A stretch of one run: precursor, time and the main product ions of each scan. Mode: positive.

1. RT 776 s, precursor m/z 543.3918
peak(264.2687, 100)
peak(184.0735, 96)
peak(390.3734, 29)
peak(525.3818, 29)
peak(408.3823, 20)
peak(245.1387, 12)
peak(508.3703, 10)
peak(338.2792, 10)
peak(227.1273, 8)
peak(246.1417, 8)
peak(228.1317, 6)
peak(185.0771, 5)
peak(337.2740, 4)
peak(86.0966, 3)
peak(445.3524, 2)

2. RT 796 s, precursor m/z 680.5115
peak(184.0735, 100)
peak(277.2168, 13)
peak(179.1431, 12)
peak(351.2530, 9)
peak(611.4697, 9)
peak(293.2111, 8)
peak(185.0772, 7)
peak(104.1075, 7)
peak(335.2582, 6)
peak(545.3812, 4)
peak(367.2493, 4)
peak(353.2687, 3)
peak(496.3416, 3)
peak(135.1170, 3)
peak(99.0809, 3)
peak(497.3392, 3)
peak(186.0776, 3)
peak(505.3497, 3)

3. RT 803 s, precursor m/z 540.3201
peak(442.3423, 100)
peak(184.0735, 41)
peak(442.3911, 15)
peak(424.3785, 7)
peak(298.2751, 7)
peak(280.2635, 7)
peak(251.2367, 6)
peak(327.2015, 6)
peak(522.3546, 5)
peak(133.0861, 4)
peak(414.2161, 4)
peak(185.0768, 3)

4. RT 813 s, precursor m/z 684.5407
peak(184.0735, 100)
peak(337.2738, 19)
peak(531.4046, 11)
peak(229.1440, 9)
peak(269.1747, 6)
peak(491.3728, 6)
peak(185.0770, 6)
peak(613.4850, 4)
peak(369.2636, 3)
peak(631.4889, 3)
peak(351.2527, 3)
peak(277.2157, 3)
peak(227.1279, 2)
peak(86.0971, 2)
peak(89.0602, 2)

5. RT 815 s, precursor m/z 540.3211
peak(442.3448, 100)
peak(442.3922, 28)
peak(298.2741, 26)
peak(184.0734, 26)
peak(280.2637, 12)
peak(424.3790, 11)
peak(522.3566, 10)
peak(396.2523, 7)
peak(327.2023, 5)
peak(316.2852, 4)
peak(251.2374, 3)
peak(140.0110, 3)
peak(185.0769, 3)
peak(60.0452, 3)
peak(414.2158, 2)

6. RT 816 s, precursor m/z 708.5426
peak(184.0735, 100)
peak(277.2163, 13)
peak(185.0769, 11)
peak(611.4670, 8)
peak(351.2526, 7)
peak(505.3522, 4)
peak(186.0779, 4)
peak(335.2577, 3)
peak(674.4281, 3)

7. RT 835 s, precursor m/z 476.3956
peak(280.2643, 100)
peak(70.9995, 72)
peak(350.2918, 31)
peak(70.9953, 15)
peak(280.2367, 9)
peak(122.8693, 7)
peak(108.9055, 7)

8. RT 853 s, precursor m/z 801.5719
peak(184.0736, 100)
peak(185.0770, 22)
peak(186.0779, 16)
peak(783.5641, 10)

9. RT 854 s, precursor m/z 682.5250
peak(184.0735, 100)
peak(335.2592, 11)
peak(353.2693, 10)
peak(351.2523, 6)
peak(185.0768, 6)
peak(279.2314, 6)
peak(613.4792, 6)
peak(261.2219, 5)
peak(337.2762, 5)
peak(109.1018, 5)
peak(95.0863, 5)
peak(507.3676, 4)
peak(229.1441, 3)
peak(104.1077, 3)
peak(277.2154, 3)
peak(67.0550, 3)
peak(227.1277, 3)

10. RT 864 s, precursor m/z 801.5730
peak(184.0736, 100)
peak(185.0770, 26)
peak(186.0779, 18)
peak(783.5638, 11)
peak(187.0811, 2)

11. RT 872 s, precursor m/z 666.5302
peak(184.0735, 100)
peak(337.2740, 26)
peak(351.2538, 11)
peak(613.4807, 9)
peak(227.1283, 9)
peak(277.2164, 6)
peak(185.0775, 5)
peak(631.4919, 4)
peak(104.1076, 2)

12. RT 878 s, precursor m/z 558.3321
peak(460.3552, 100)
peak(184.0736, 62)
peak(540.3212, 29)
peak(316.2401, 21)
peak(334.2497, 18)
peak(442.3474, 6)
peak(432.2249, 3)
peak(280.2635, 2)
peak(185.0764, 2)
peak(558.3239, 2)

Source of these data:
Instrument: Q Exactive
Material: lipid standard mix
Method: reverse phase LC, Q Exactive, positive mode
Run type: standard
Data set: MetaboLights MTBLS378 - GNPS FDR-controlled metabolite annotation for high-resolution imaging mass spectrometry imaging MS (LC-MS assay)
